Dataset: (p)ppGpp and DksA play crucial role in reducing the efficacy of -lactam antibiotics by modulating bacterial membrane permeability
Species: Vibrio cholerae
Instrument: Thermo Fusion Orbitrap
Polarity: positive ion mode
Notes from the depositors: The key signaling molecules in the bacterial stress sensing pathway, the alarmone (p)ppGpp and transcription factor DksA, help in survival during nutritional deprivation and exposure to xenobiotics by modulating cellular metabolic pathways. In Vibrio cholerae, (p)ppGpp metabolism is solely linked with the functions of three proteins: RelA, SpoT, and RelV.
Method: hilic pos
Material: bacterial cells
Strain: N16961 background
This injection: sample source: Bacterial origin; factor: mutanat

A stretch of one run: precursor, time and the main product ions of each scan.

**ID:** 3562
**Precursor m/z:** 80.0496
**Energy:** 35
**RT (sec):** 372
peak, m/z, relative abundance %
1, 80.050, 100
2, 53.039, 8
$$$$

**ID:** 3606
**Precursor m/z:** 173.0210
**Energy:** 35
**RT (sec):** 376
peak, m/z, relative abundance %
1, 100.076, 3
2, 98.985, 100
3, 75.044, 2
4, 70.066, 14
5, 63.960, 2
6, 60.997, 2
7, 57.034, 2
$$$$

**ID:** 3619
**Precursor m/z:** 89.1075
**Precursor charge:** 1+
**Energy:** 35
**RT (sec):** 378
peak, m/z, relative abundance %
1, 72.081, 100
$$$$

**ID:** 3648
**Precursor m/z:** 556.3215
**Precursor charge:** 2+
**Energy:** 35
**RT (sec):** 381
peak, m/z, relative abundance %
1, 556.324, 100
2, 540.314, 8
3, 231.098, 6
4, 226.156, 10
5, 197.129, 8
6, 187.145, 6
7, 129.103, 11
8, 116.071, 23
9, 86.097, 29
10, 70.066, 10
$$$$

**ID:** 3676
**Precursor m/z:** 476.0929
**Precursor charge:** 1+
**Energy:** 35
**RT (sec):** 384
peak, m/z, relative abundance %
1, 366.976, 3
2, 365.244, 2
3, 216.064, 100
4, 213.906, 3
5, 204.948, 3
6, 198.053, 37
7, 173.022, 5
8, 166.898, 3
9, 128.071, 3
10, 62.060, 34
$$$$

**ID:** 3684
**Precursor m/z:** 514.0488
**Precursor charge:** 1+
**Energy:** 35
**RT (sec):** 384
peak, m/z, relative abundance %
1, 366.409, 3
2, 298.994, 9
3, 284.916, 2
4, 254.020, 100
5, 210.978, 7
6, 153.005, 2
7, 149.997, 3
8, 149.978, 3
9, 87.963, 2
10, 82.916, 2
$$$$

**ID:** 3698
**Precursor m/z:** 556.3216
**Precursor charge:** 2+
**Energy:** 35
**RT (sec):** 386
peak, m/z, relative abundance %
1, 556.324, 100
2, 272.875, 9
3, 197.130, 11
4, 174.897, 20
5, 173.547, 22
6, 129.103, 14
7, 116.071, 26
8, 86.097, 35
9, 84.081, 8
10, 70.066, 9
$$$$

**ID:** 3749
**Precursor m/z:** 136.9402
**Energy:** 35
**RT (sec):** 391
peak, m/z, relative abundance %
1, 119.036, 100
2, 87.045, 77
3, 83.032, 80
4, 73.074, 69
5, 63.970, 75
$$$$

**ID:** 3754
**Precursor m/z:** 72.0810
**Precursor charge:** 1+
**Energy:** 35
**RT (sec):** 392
peak, m/z, relative abundance %
1, 72.081, 100
$$$$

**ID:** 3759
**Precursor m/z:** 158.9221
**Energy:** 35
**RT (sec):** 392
peak, m/z, relative abundance %
1, 131.639, 90
2, 117.462, 85
3, 106.633, 99
4, 106.503, 91
5, 94.607, 95
6, 84.016, 85
7, 61.734, 87
8, 58.221, 100
9, 54.604, 96
10, 51.075, 94
$$$$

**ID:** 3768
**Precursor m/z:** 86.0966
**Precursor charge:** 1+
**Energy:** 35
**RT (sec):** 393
peak, m/z, relative abundance %
1, 86.097, 100
2, 69.070, 10
$$$$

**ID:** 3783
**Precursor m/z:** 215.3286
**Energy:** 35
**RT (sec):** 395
peak, m/z, relative abundance %
1, 199.145, 1
2, 100.076, 100
3, 72.045, 6
4, 58.065, 2
$$$$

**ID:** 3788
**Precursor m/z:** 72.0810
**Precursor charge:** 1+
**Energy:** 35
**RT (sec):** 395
peak, m/z, relative abundance %
1, 72.081, 100
2, 66.902, 1
3, 54.905, 1
$$$$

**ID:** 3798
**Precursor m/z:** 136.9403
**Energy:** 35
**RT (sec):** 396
peak, m/z, relative abundance %
1, 119.036, 100
2, 81.070, 86
$$$$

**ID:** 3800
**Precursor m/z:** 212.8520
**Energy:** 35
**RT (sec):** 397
peak, m/z, relative abundance %
1, 212.853, 100
2, 188.573, 24
3, 123.219, 25
4, 113.158, 27
5, 107.551, 23
6, 77.975, 24
7, 77.273, 24
8, 60.216, 25
9, 53.727, 24
10, 53.129, 25
$$$$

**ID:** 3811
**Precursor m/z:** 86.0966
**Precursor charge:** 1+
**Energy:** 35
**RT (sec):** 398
peak, m/z, relative abundance %
1, 86.097, 100
$$$$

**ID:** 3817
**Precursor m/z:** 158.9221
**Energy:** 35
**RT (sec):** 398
peak, m/z, relative abundance %
1, 130.052, 75
2, 98.035, 64
3, 72.081, 100
$$$$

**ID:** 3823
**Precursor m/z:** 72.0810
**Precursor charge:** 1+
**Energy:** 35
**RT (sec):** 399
peak, m/z, relative abundance %
1, 72.081, 100
2, 66.882, 1
$$$$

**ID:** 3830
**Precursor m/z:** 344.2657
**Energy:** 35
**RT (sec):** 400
peak, m/z, relative abundance %
1, 344.267, 100
2, 301.872, 13
3, 228.171, 18
4, 212.852, 19
5, 174.161, 28
6, 158.923, 17
7, 115.849, 12
8, 100.076, 44
9, 84.081, 39
10, 64.975, 13
$$$$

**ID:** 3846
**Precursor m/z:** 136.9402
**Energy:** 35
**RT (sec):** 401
peak, m/z, relative abundance %
1, 119.036, 79
2, 81.070, 100
3, 62.012, 59
4, 60.003, 58
$$$$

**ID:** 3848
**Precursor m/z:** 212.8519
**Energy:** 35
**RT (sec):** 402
peak, m/z, relative abundance %
1, 212.853, 100
2, 172.169, 21
3, 153.085, 25
4, 97.070, 20
5, 97.028, 20
6, 84.081, 25
7, 83.921, 22
$$$$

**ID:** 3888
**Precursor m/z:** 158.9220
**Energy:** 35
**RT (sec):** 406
peak, m/z, relative abundance %
1, 150.010, 56
2, 150.001, 81
3, 149.989, 72
4, 131.027, 65
5, 110.005, 69
6, 100.076, 59
7, 72.081, 100
$$$$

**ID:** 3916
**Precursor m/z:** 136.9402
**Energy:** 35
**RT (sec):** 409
peak, m/z, relative abundance %
1, 119.036, 87
2, 81.070, 100
$$$$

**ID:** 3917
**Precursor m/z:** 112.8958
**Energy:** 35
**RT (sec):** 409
peak, m/z, relative abundance %
1, 97.994, 18
2, 85.968, 20
3, 72.081, 100
4, 54.997, 16
$$$$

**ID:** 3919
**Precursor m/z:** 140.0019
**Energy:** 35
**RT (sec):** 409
peak, m/z, relative abundance %
1, 137.335, 55
2, 116.491, 52
3, 107.758, 50
4, 101.980, 50
5, 100.696, 53
6, 73.165, 59
7, 71.189, 51
8, 69.034, 100
9, 56.518, 60
10, 50.582, 51
$$$$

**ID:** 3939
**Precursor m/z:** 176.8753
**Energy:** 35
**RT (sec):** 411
peak, m/z, relative abundance %
1, 176.876, 100
2, 149.982, 25
3, 115.147, 23
4, 93.058, 21
5, 66.062, 23
$$$$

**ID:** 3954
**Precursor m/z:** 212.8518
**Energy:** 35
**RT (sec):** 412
peak, m/z, relative abundance %
1, 212.853, 100
2, 129.832, 36
3, 126.113, 32
4, 87.106, 37
$$$$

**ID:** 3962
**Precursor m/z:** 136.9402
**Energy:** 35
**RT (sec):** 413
peak, m/z, relative abundance %
1, 119.035, 79
2, 82.982, 100
3, 81.070, 84
4, 55.989, 81
$$$$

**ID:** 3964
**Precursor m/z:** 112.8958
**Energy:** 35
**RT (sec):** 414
peak, m/z, relative abundance %
1, 72.081, 100
2, 70.090, 15
3, 56.009, 14
$$$$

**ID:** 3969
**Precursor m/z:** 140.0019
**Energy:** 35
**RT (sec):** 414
peak, m/z, relative abundance %
1, 131.655, 83
2, 116.091, 100
3, 74.424, 80
4, 73.831, 85
$$$$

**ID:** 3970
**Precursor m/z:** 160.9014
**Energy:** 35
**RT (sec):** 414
peak, m/z, relative abundance %
1, 160.902, 100
2, 136.174, 39
3, 74.956, 34
4, 62.052, 30
$$$$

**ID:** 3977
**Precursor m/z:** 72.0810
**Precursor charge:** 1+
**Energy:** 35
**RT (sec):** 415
peak, m/z, relative abundance %
1, 72.081, 100
$$$$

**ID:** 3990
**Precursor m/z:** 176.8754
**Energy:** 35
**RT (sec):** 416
peak, m/z, relative abundance %
1, 176.876, 100
2, 150.011, 31
3, 150.003, 41
4, 149.995, 30
5, 149.987, 33
6, 149.978, 39
7, 136.963, 23
8, 121.106, 26
9, 117.900, 24
10, 52.990, 26
$$$$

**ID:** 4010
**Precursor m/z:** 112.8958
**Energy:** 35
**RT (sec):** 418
peak, m/z, relative abundance %
1, 90.743, 16
2, 74.643, 15
3, 72.874, 16
4, 72.081, 100
5, 70.065, 25
6, 62.871, 16
7, 52.674, 20
8, 50.675, 15
$$$$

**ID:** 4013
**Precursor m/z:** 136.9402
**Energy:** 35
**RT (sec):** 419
peak, m/z, relative abundance %
1, 118.115, 84
2, 87.933, 87
3, 84.878, 86
4, 81.070, 100
5, 72.955, 86
6, 63.070, 87
$$$$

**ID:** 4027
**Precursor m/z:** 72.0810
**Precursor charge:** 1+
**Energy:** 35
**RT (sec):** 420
peak, m/z, relative abundance %
1, 72.081, 100
$$$$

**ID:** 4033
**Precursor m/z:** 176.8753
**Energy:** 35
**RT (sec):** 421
peak, m/z, relative abundance %
1, 176.876, 100
2, 174.585, 2
3, 173.546, 5
4, 155.182, 2
5, 127.886, 2
6, 124.459, 2
7, 112.730, 1
8, 107.269, 1
9, 92.224, 1
10, 66.633, 1
$$$$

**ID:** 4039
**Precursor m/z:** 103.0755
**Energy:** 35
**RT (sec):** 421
peak, m/z, relative abundance %
1, 93.845, 2
2, 86.429, 3
3, 86.097, 100
4, 69.070, 13
5, 68.505, 2
6, 53.662, 2
7, 51.636, 2
$$$$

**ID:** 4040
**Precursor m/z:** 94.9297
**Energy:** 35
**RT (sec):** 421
peak, m/z, relative abundance %
1, 94.930, 100
2, 82.571, 8
3, 78.222, 7
4, 75.363, 7
5, 70.914, 7
6, 67.597, 7
7, 53.226, 8
$$$$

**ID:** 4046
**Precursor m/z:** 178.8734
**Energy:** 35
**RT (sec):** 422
peak, m/z, relative abundance %
1, 178.874, 100
2, 173.547, 4
3, 114.460, 2
4, 102.510, 2
5, 92.905, 2
6, 71.672, 2
7, 65.373, 2
8, 59.999, 2
$$$$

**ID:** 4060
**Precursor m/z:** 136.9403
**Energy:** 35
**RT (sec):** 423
peak, m/z, relative abundance %
1, 136.941, 100
2, 124.062, 57
3, 95.086, 52
4, 81.070, 71
$$$$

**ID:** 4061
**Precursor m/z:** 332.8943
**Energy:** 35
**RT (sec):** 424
peak, m/z, relative abundance %
1, 234.918, 5
2, 136.941, 100
$$$$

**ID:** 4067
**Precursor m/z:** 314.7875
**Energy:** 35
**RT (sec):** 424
peak, m/z, relative abundance %
1, 252.806, 2
2, 178.874, 6
3, 176.876, 100
4, 148.823, 2
5, 96.928, 4
6, 94.930, 2
7, 78.979, 2
8, 53.930, 2
$$$$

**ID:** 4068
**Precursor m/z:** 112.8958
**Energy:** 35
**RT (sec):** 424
peak, m/z, relative abundance %
1, 112.896, 100
2, 72.081, 76
3, 51.032, 18
4, 50.974, 15
$$$$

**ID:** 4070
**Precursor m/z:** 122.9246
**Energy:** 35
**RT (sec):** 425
peak, m/z, relative abundance %
1, 80.050, 100
2, 58.991, 78
3, 53.968, 78
$$$$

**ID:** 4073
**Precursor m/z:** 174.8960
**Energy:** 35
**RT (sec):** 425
peak, m/z, relative abundance %
1, 128.335, 12
2, 126.825, 12
3, 101.079, 22
4, 100.076, 100
5, 55.414, 10
6, 51.784, 12
$$$$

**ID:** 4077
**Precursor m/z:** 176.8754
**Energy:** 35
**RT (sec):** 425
peak, m/z, relative abundance %
1, 176.876, 100
$$$$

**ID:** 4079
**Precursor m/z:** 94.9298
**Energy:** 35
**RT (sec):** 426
peak, m/z, relative abundance %
1, 94.930, 100
2, 78.894, 3
3, 71.560, 4
4, 58.276, 3
5, 56.217, 3
6, 50.370, 3
$$$$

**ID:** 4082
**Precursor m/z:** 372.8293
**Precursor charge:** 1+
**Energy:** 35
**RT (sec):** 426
peak, m/z, relative abundance %
1, 176.876, 100
$$$$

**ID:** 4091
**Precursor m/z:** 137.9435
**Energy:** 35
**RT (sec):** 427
peak, m/z, relative abundance %
1, 110.936, 87
2, 99.306, 100
3, 95.151, 93
4, 74.572, 84
5, 67.273, 88
6, 57.176, 81
$$$$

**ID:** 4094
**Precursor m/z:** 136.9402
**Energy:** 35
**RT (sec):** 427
peak, m/z, relative abundance %
1, 129.312, 100
2, 122.032, 95
3, 104.601, 94
4, 79.656, 94
5, 62.977, 97
6, 57.568, 94
7, 55.793, 84
8, 52.455, 91
9, 50.040, 100
$$$$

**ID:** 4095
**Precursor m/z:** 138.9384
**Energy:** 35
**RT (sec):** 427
peak, m/z, relative abundance %
1, 112.135, 3
2, 94.930, 100
3, 69.034, 6
$$$$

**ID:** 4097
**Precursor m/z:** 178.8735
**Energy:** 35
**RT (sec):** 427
peak, m/z, relative abundance %
1, 178.874, 100
2, 119.103, 1
3, 117.887, 1
4, 110.917, 1
5, 88.022, 1
6, 52.958, 1
7, 52.014, 1
8, 50.976, 1
$$$$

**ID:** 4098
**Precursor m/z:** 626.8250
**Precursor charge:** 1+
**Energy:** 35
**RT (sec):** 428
peak, m/z, relative abundance %
1, 430.874, 1
2, 332.896, 50
3, 234.918, 77
4, 178.874, 1
5, 176.876, 4
6, 136.941, 100
$$$$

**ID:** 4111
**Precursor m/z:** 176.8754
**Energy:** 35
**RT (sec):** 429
peak, m/z, relative abundance %
1, 176.876, 100
2, 94.930, 2
$$$$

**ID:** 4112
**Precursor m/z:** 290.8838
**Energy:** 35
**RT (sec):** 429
peak, m/z, relative abundance %
1, 176.876, 3
2, 94.930, 100
$$$$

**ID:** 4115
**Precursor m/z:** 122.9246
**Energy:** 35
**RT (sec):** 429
peak, m/z, relative abundance %
1, 80.050, 19
2, 78.956, 100
3, 53.040, 9
$$$$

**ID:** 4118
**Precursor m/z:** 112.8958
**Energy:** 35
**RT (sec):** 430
peak, m/z, relative abundance %
1, 112.896, 44
2, 83.871, 21
3, 72.081, 100
4, 63.906, 22
$$$$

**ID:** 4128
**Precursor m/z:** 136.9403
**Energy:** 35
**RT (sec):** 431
peak, m/z, relative abundance %
1, 84.328, 88
2, 77.214, 76
3, 70.088, 100
4, 66.632, 80
5, 59.101, 91
$$$$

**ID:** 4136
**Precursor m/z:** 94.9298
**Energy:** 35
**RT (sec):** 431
peak, m/z, relative abundance %
1, 73.169, 100
2, 66.378, 92
3, 58.772, 99
4, 57.279, 79
5, 56.989, 79
6, 54.754, 86
7, 51.762, 90
$$$$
